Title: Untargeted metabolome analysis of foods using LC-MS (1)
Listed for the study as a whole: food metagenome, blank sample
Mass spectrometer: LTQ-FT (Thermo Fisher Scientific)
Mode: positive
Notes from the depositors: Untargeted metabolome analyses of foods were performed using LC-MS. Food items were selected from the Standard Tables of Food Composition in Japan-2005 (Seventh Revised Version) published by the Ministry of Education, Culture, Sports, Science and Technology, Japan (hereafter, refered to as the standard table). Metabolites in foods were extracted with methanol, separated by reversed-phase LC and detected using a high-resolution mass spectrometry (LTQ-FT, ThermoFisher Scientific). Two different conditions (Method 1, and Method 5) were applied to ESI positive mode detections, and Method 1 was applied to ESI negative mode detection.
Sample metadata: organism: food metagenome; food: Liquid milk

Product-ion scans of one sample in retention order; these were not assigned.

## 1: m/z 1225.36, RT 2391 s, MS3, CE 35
```
645.9529/0.021
710.3759/0.021
809.9901/0.041
983.6416/0.022
1024.0824/0.022
1032.6121/0.028
1102.1136/0.043
1114.1023/0.021
1160.7262/0.036
1176.2452/0.021
1202.2979/0.165
1203.2231/0.024
1204.1088/0.027
1205.6976/1.000
1206.7966/0.040
1211.1121/0.024
1212.4500/0.022
```

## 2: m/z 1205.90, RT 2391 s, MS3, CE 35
```
566.9017/0.255
674.9667/0.255
716.6206/0.466
740.6085/0.636
747.3247/0.341
776.6714/0.287
809.9722/0.296
810.6428/0.640
826.2026/0.469
859.2701/0.451
945.2600/0.870
951.5314/0.241
974.5889/0.294
983.3541/0.734
1015.4749/0.259
1031.0822/0.356
1064.2791/0.355
1098.0288/0.363
1102.1653/0.201
1144.9430/0.630
1148.7786/0.207
1152.2900/1.000
1161.0120/0.392
1163.8240/0.207
1167.1312/0.783
1178.5146/0.646
1182.7328/0.380
1193.5760/0.484
```

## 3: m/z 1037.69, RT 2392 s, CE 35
```
810.1434/0.035
983.4182/0.063
1002.1379/0.038
1005.0862/0.299
1018.3611/0.057
1021.3378/1.000
1022.7375/0.038
```

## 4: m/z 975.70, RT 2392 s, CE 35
```
631.3227/0.095
669.4463/0.131
746.5482/0.116
859.2380/0.114
865.5480/0.133
873.2814/0.652
884.8705/0.462
893.7358/0.082
904.0015/0.228
904.6144/0.146
907.5137/1.000
908.1698/0.145
913.3795/0.103
921.7985/0.876
922.4410/0.193
925.5930/0.083
928.3543/0.107
934.7936/0.168
937.1518/0.099
939.5425/0.130
945.9805/0.181
948.6602/0.281
954.4218/0.612
955.3712/0.316
956.7261/0.375
958.3862/0.082
960.5049/0.105
962.1208/0.079
```

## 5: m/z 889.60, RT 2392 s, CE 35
```
861.7092/0.205
862.5626/0.021
872.9973/0.057
875.6517/1.000
```

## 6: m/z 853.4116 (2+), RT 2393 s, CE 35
```
415.3593/0.285
710.5372/0.091
719.7306/0.160
733.3765/0.092
734.0275/0.096
737.5837/0.219
742.6169/0.512
743.7334/0.161
751.5746/0.544
821.4843/0.544
822.1016/0.322
835.4870/0.231
884.9260/0.118
892.6061/0.091
922.1779/0.135
942.5469/0.101
946.4859/0.086
948.5248/0.180
954.3593/0.108
956.7516/0.111
983.6920/0.094
1144.5853/0.119
1227.5491/0.108
1273.5956/0.086
1274.6237/0.086
1291.6115/1.000
1292.6548/0.474
1293.7097/0.081
```

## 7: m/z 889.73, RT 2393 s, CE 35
```
810.2438/0.022
859.0179/0.023
861.7314/0.297
864.8077/0.030
873.0963/0.103
875.7149/1.000
```

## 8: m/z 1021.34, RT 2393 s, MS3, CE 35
```
746.2640/0.036
810.2654/0.061
810.9196/0.025
939.7656/0.021
983.6001/0.059
994.2821/0.023
999.3209/0.035
999.9675/0.022
1002.1873/0.154
1005.0742/1.000
1006.1750/0.041
1007.7413/0.024
```

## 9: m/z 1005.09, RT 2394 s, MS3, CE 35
```
411.2383/0.142
572.2179/0.206
588.7430/0.174
671.6161/0.232
696.6167/0.425
699.2971/0.259
711.9547/0.177
731.6039/0.180
757.3067/0.194
767.5755/0.347
809.9985/0.693
810.6915/0.135
811.4022/0.245
817.8136/0.175
844.2448/0.314
896.9993/0.294
934.8151/0.180
951.1057/0.296
956.0748/0.140
961.2759/0.331
966.2146/0.705
967.0350/0.211
971.8733/0.617
979.0039/0.439
983.1698/1.000
983.9121/0.200
988.3687/0.603
989.1151/0.224
```

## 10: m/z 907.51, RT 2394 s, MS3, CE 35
```
338.2513/0.063
356.2441/0.026
468.4426/0.044
485.4813/0.071
535.7579/0.074
568.9507/0.067
666.8194/0.214
695.5681/0.039
729.1529/0.454
770.9655/0.047
802.3487/0.168
852.5662/0.091
866.8553/1.000
882.1638/0.167
887.7456/0.192
889.4935/0.074
903.0978/0.065
```

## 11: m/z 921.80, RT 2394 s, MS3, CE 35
```
308.4594/0.051
615.9660/0.045
680.8965/0.055
869.4820/0.088
871.7955/0.145
880.2919/0.072
884.4998/0.221
889.0789/0.082
890.6098/0.127
902.4446/1.000
903.6138/0.173
904.3241/0.349
916.1955/0.055
```

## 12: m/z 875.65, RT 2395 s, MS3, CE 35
```
656.1055/0.024
809.6546/0.041
810.4603/0.028
829.3126/0.058
845.6169/0.023
848.5336/0.028
859.0947/0.071
861.6361/1.000
862.4655/0.031
863.5407/0.050
```

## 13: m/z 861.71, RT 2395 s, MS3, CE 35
```
290.4131/0.028
346.6844/0.040
385.4128/0.077
533.0055/0.228
547.4498/0.154
575.7322/0.242
606.4000/0.105
643.9734/0.193
710.2787/0.048
757.7506/0.134
773.6506/0.075
805.4111/0.053
806.7977/0.028
809.1550/0.214
810.5380/1.000
819.4229/0.108
829.7216/0.381
844.0046/0.198
848.6678/0.276
```

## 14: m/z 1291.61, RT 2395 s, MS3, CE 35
```
484.4714/0.023
604.6517/0.023
796.4750/0.031
808.2797/0.057
845.3623/0.044
904.3230/0.044
942.3536/0.027
1109.3481/0.033
1120.6847/0.046
1140.7903/0.056
1155.4915/0.032
1174.4773/0.041
1197.6072/0.039
1199.4906/0.028
1209.5125/0.055
1210.5786/0.090
1225.3501/0.025
1227.6737/1.000
1273.6702/0.213
```

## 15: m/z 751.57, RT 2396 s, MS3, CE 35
```
346.1861/0.029
466.5405/0.051
485.4586/0.092
526.1410/0.051
580.8672/0.100
586.4505/0.031
596.6411/0.172
604.4883/0.041
609.7716/0.170
612.7999/0.092
635.1392/0.062
688.3952/0.075
689.4930/0.115
710.9948/0.031
712.5978/0.144
719.4166/0.361
720.3005/0.250
721.7284/0.051
722.4312/0.024
725.6646/0.335
729.5309/0.059
733.8239/1.000
734.4380/0.045
737.2634/0.310
738.2200/0.064
742.4491/0.060
```

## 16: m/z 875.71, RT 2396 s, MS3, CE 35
```
810.3266/0.049
848.2407/0.033
859.1561/0.073
861.6962/1.000
863.0270/0.033
864.5281/0.021
```

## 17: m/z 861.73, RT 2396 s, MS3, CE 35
```
367.0280/0.131
510.4277/0.266
566.4688/0.362
600.2117/0.215
606.8934/0.154
645.3464/0.139
646.3272/0.476
650.5533/0.163
661.1119/0.227
679.7612/0.288
685.7743/0.132
719.3888/0.197
745.9893/0.166
754.5609/0.562
757.5368/0.402
759.2888/0.268
770.6750/0.165
810.0252/0.710
810.9485/0.958
819.6223/0.157
829.4016/0.203
831.9706/0.142
832.8160/0.206
834.4925/0.394
840.2639/0.217
845.7446/0.492
846.7693/1.000
848.1697/0.584
```

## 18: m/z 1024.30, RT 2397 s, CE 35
```
810.2452/0.079
983.4832/0.027
1001.6903/0.021
1005.1954/0.147
1008.0215/1.000
1008.9958/0.056
```

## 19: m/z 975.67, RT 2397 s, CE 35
```
746.5391/0.143
833.6198/0.065
872.9576/0.148
873.6520/0.187
884.9345/0.477
885.5834/0.103
891.4918/0.092
899.0787/0.089
902.1449/0.168
904.0989/0.118
905.7012/0.099
907.6788/0.585
908.5501/0.091
912.6771/0.093
915.9851/0.073
918.2822/0.120
921.8721/1.000
922.8245/0.065
923.8342/0.066
925.6678/0.064
939.2458/0.140
941.9377/0.127
942.5821/0.114
946.0626/0.126
948.8425/0.074
950.9008/0.079
954.6049/0.875
962.4227/0.113
```

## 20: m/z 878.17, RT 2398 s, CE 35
```
810.3640/0.048
851.5251/0.023
861.7033/0.094
864.2121/1.000
865.5164/0.040
866.9752/0.031
```

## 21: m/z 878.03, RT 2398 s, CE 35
```
810.2147/0.044
840.6063/0.027
861.6578/0.071
864.2372/1.000
865.6744/0.045
866.8054/0.042
867.6878/0.036
```

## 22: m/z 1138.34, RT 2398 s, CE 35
```
864.3534/0.104
873.1671/0.231
954.5430/0.132
955.2136/0.131
973.9905/0.130
988.4755/0.131
1013.1888/0.281
1028.2673/0.457
1029.4287/0.109
1041.7188/0.204
1048.6659/0.109
1070.6772/0.116
1073.3455/0.242
1074.2009/0.161
1076.4458/0.146
1081.4673/0.177
1091.3082/0.175
1099.1583/0.140
1103.8933/0.178
1105.0192/0.202
1105.9893/0.458
1106.6527/0.172
1109.7238/0.704
1110.7589/0.320
1115.9731/0.129
1118.6692/0.129
1119.2732/0.183
1121.7742/1.000
```

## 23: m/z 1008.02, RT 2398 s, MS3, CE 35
```
476.3787/0.109
575.6844/0.124
597.9046/0.111
629.9897/0.276
636.6667/0.135
646.0533/0.269
710.5698/0.217
724.3752/0.136
746.1650/0.189
801.3647/0.255
809.2094/0.195
810.0553/1.000
810.7986/0.433
826.0471/0.123
853.9713/0.207
868.3772/0.133
902.3291/0.141
929.4977/0.182
934.5724/0.115
935.9769/0.129
939.6747/0.211
944.0933/0.118
966.5225/0.140
970.6128/0.649
973.2769/0.163
983.1105/0.662
983.9501/0.684
988.9105/0.452
```

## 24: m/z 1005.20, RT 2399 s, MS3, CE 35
```
544.7612/0.341
705.1232/0.610
710.3741/0.239
757.6077/0.393
801.9545/0.647
810.5171/0.190
818.4609/0.187
826.2375/0.482
874.3005/0.069
886.6012/0.127
897.3564/0.188
926.1567/1.000
932.5190/0.429
944.7896/0.198
957.4331/0.194
966.5986/0.131
967.5011/0.290
972.8196/0.158
975.5483/0.153
993.4028/0.492
```

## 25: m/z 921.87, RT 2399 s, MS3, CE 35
```
326.0174/0.073
373.5268/0.093
390.8047/0.072
495.1065/0.042
702.6111/0.250
730.6883/0.036
740.4539/0.123
793.2007/0.301
843.4615/0.042
854.7814/0.495
868.2108/0.390
870.0848/0.093
877.6184/0.078
878.4288/0.094
880.1796/0.662
880.8725/0.033
884.5101/0.288
895.8335/1.000
898.9971/0.593
902.3998/0.274
```

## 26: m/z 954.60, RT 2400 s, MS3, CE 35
```
570.5997/0.185
576.1797/0.659
697.2943/0.424
711.5510/0.201
715.5992/0.629
746.5278/0.157
760.0109/0.993
824.3235/0.610
832.4345/0.879
837.8129/0.733
851.6216/0.145
869.9551/0.622
898.5206/1.000
906.0303/0.213
922.0076/0.299
```

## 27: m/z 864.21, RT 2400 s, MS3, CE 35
```
443.8644/0.188
591.3027/0.167
632.0994/0.218
656.2988/0.157
659.0503/0.148
693.2277/0.211
696.4073/0.202
697.0692/0.193
699.0823/0.194
710.7698/0.321
718.0101/0.235
738.8006/0.180
745.8387/0.158
747.0994/0.141
755.0308/0.208
757.4814/0.178
770.8221/0.630
779.5592/0.140
808.6967/0.190
810.2574/1.000
811.1082/0.333
823.0984/0.315
832.0709/0.383
845.3887/0.230
846.5302/0.280
847.4101/0.212
848.0482/0.201
851.7641/0.697
```

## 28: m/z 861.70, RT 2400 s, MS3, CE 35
```
387.4199/0.088
592.4857/0.186
626.6234/0.125
627.5421/0.359
647.1015/0.111
655.7978/0.182
662.4097/0.221
672.7060/0.502
677.8677/0.240
687.0275/0.354
695.4804/0.198
710.4263/0.637
711.3569/0.647
745.9890/0.117
754.1328/1.000
755.0748/0.109
760.7100/0.130
770.9820/0.309
792.3876/0.368
803.0023/0.326
808.8000/0.140
811.5918/0.910
825.7327/0.130
830.6905/0.163
834.5967/0.483
841.1016/0.280
846.0128/0.513
848.8238/0.278
```

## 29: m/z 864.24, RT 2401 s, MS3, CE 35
```
516.1707/0.210
591.3173/0.167
635.7835/0.234
646.0275/0.345
650.4498/0.403
655.9565/0.548
656.6536/0.137
698.9681/0.277
710.4299/0.295
713.0594/0.400
721.9352/0.303
745.9051/0.196
755.0973/0.161
763.2593/0.159
770.9085/0.461
791.5798/0.132
802.8599/0.115
809.1218/0.432
810.1904/0.953
811.0614/0.166
823.1328/0.183
831.8182/0.514
834.6299/0.136
845.7510/0.212
846.7216/0.164
847.8823/0.160
848.6843/0.169
851.6783/1.000
```

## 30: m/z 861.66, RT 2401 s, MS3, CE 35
```
314.1476/0.048
355.2296/0.250
357.2776/0.147
387.4091/0.147
411.1367/0.094
412.2205/0.168
511.9046/0.300
522.4889/0.042
566.5178/0.074
657.0355/0.063
697.0510/0.214
699.8196/0.231
713.5364/0.063
746.1546/0.233
757.6485/0.241
768.7418/0.113
770.7871/0.452
772.0283/0.089
810.4667/0.216
825.6553/0.340
839.7053/0.115
845.5073/1.000
```

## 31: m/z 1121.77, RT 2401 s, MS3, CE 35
```
313.1782/0.100
373.2500/0.145
615.2706/0.068
663.3521/0.075
677.4289/0.038
680.3684/0.312
827.2216/0.078
828.0643/0.051
965.3796/0.055
1028.7094/0.379
1059.6785/0.048
1076.3086/0.536
1081.6094/0.386
1085.7294/0.351
1091.4338/0.463
1092.6262/0.204
1097.6953/0.072
1098.3633/0.286
1102.6007/0.072
1109.2821/1.000
```

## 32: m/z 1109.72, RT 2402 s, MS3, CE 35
```
356.2607/0.099
373.1553/0.049
423.1738/0.045
478.3859/0.078
665.5160/0.122
669.6571/0.259
746.5539/0.171
864.5986/0.131
873.2943/0.527
890.7358/0.102
900.1409/0.041
925.6443/0.292
955.0554/1.000
993.6406/0.223
999.5201/0.119
1025.3724/0.134
1044.4113/0.312
1071.9872/0.049
```

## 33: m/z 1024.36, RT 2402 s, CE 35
```
809.9608/0.031
983.0870/0.026
983.7593/0.052
986.7039/0.044
989.3945/0.021
1001.4011/0.032
1005.3145/0.091
1008.1051/1.000
1009.2562/0.089
```

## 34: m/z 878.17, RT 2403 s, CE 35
```
810.1647/0.027
851.4842/0.021
861.7364/0.057
864.2417/1.000
865.1746/0.044
866.0549/0.029
```

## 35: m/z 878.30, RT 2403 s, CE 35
```
810.2131/0.026
861.7133/0.044
864.2744/1.000
865.6054/0.038
```

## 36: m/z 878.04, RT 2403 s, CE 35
```
851.7495/0.020
861.5349/0.053
864.1975/1.000
865.5421/0.023
866.4438/0.021
```

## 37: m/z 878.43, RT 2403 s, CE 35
```
810.1503/0.031
861.8386/0.054
864.3344/1.000
866.1158/0.027
```

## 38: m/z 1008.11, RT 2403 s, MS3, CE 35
```
506.3651/0.123
589.5421/0.140
697.5135/0.124
701.4888/0.129
706.3140/0.116
710.4802/0.144
722.0976/0.136
735.0828/0.110
742.5293/0.117
746.2481/0.155
757.6514/0.151
808.5876/0.236
810.0833/1.000
810.9340/0.116
811.7810/0.093
886.0657/0.188
935.3119/0.141
939.5854/0.293
951.5082/0.174
957.4160/0.117
967.3140/0.271
970.5598/0.378
979.0936/0.127
983.3733/0.843
984.1917/0.348
984.7944/0.116
989.2950/0.630
994.8772/0.265
```

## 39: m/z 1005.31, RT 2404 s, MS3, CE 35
```
532.3241/0.071
566.4675/0.071
574.1587/0.142
628.6983/0.071
646.8893/0.243
662.7413/0.345
703.0459/0.092
709.3815/0.156
710.4861/0.236
754.7949/0.325
758.1061/0.488
809.0679/0.535
866.1427/0.085
871.1544/0.129
967.6401/0.384
969.0061/0.567
974.5037/1.000
983.2390/0.538
```

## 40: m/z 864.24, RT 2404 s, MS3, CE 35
```
567.3416/0.166
582.8371/0.172
591.2457/0.399
600.2996/0.158
623.1806/0.318
639.2671/0.231
656.0496/0.392
699.2056/0.343
710.6669/0.310
718.3374/0.430
722.3895/0.208
746.2318/0.358
747.0203/0.244
754.2152/0.202
771.1449/0.233
808.8993/0.363
809.9717/1.000
810.6727/0.488
813.2183/0.198
829.6970/0.614
831.9363/0.597
834.3777/0.244
842.6497/0.172
846.2180/0.203
847.2130/0.606
848.1069/0.228
851.5147/0.921
852.7553/0.210
```

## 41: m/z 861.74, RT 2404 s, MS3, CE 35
```
253.7695/0.063
288.4622/0.145
325.2971/0.075
414.3162/0.295
452.6580/0.115
476.0102/0.526
589.5055/0.071
592.0195/0.706
628.5011/0.190
637.3702/0.163
656.9222/0.090
657.7706/0.125
682.3071/0.057
705.9416/0.157
728.3768/0.506
770.9555/0.469
790.0673/0.855
793.6107/0.214
801.9114/0.329
810.5324/1.000
824.6332/0.250
825.3439/0.082
826.5738/0.414
828.9478/0.382
847.1837/0.051
```

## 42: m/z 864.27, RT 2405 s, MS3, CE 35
```
589.4783/0.151
591.2574/0.137
601.7249/0.116
606.6868/0.391
629.7546/0.113
646.3786/0.250
655.9101/0.363
656.6828/0.188
693.0063/0.140
696.9258/0.250
698.7018/0.223
710.5186/0.398
741.7234/0.142
746.2847/0.218
753.5875/0.131
754.6232/0.126
765.0338/0.118
771.2203/0.271
808.7618/0.142
809.8755/1.000
810.5754/0.485
813.6602/0.126
829.1848/0.194
829.9494/0.168
831.7689/0.617
847.0718/0.263
847.9550/0.260
851.5880/0.286
```

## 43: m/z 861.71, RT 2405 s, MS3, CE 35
```
314.2571/0.130
420.1617/0.205
528.0475/0.200
589.3312/0.448
597.9200/0.167
698.1567/0.495
808.5491/0.518
814.7454/0.583
848.2466/1.000
```

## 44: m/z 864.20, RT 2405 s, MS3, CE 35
```
579.7250/0.109
589.4646/0.123
590.9174/0.114
656.1008/0.631
696.3265/0.244
698.7609/0.105
709.2492/0.147
710.6076/0.511
718.1281/0.247
741.7767/0.216
746.2206/0.249
747.9124/0.179
757.7291/0.178
770.3147/0.219
771.1826/0.178
791.4044/0.375
796.3809/0.125
801.2874/0.151
809.9692/1.000
810.7797/0.539
813.0737/0.215
831.9549/0.336
834.6315/0.156
845.1408/0.270
846.9646/0.303
847.7574/0.247
848.4590/0.273
851.6755/0.801
```

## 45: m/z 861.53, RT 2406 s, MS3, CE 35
```
423.2670/0.152
472.4150/0.871
582.6198/0.742
606.4607/0.349
611.3355/0.421
617.3309/0.250
630.3906/0.234
680.7178/0.164
732.3839/0.360
737.8952/0.257
754.4122/0.395
785.5882/0.211
801.6453/0.214
810.2127/0.652
814.0613/0.396
829.5452/1.000
834.1299/0.110
845.7405/0.947
```

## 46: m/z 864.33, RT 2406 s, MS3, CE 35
```
478.0486/0.124
628.5273/0.135
635.6313/0.170
646.3481/0.183
655.9444/0.182
656.5452/0.130
693.1937/0.184
696.5325/0.217
710.5466/0.134
717.9785/0.114
722.0934/0.124
727.2335/0.116
737.9146/0.113
745.9650/0.189
753.7378/0.129
791.5704/0.184
801.3604/0.135
808.6004/0.189
809.9251/0.916
810.8069/0.650
811.7442/0.223
832.0467/0.364
834.9871/0.188
843.1719/0.202
846.5685/0.200
847.4201/0.695
851.5654/1.000
853.3099/0.130
```

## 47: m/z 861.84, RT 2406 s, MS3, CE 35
```
370.2517/0.050
387.4255/0.055
470.2211/0.193
500.3792/0.098
656.1230/0.438
674.9633/0.044
699.2391/0.503
713.9593/0.425
740.0483/0.064
755.2644/0.204
771.8027/0.157
797.2861/0.108
801.4215/0.308
802.6167/1.000
810.4523/0.268
```

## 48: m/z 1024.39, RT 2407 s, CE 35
```
809.8649/0.052
983.2745/0.050
1005.5256/0.090
1008.1102/1.000
1009.3730/0.034
```

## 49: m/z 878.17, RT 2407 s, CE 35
```
810.1396/0.024
851.6934/0.021
861.7977/0.065
864.2850/1.000
865.8780/0.038
866.8049/0.021
```

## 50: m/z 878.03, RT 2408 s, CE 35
```
810.3343/0.020
861.7498/0.033
864.1926/1.000
```

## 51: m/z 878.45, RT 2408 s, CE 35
```
810.6462/0.020
861.4830/0.022
864.2595/1.000
```
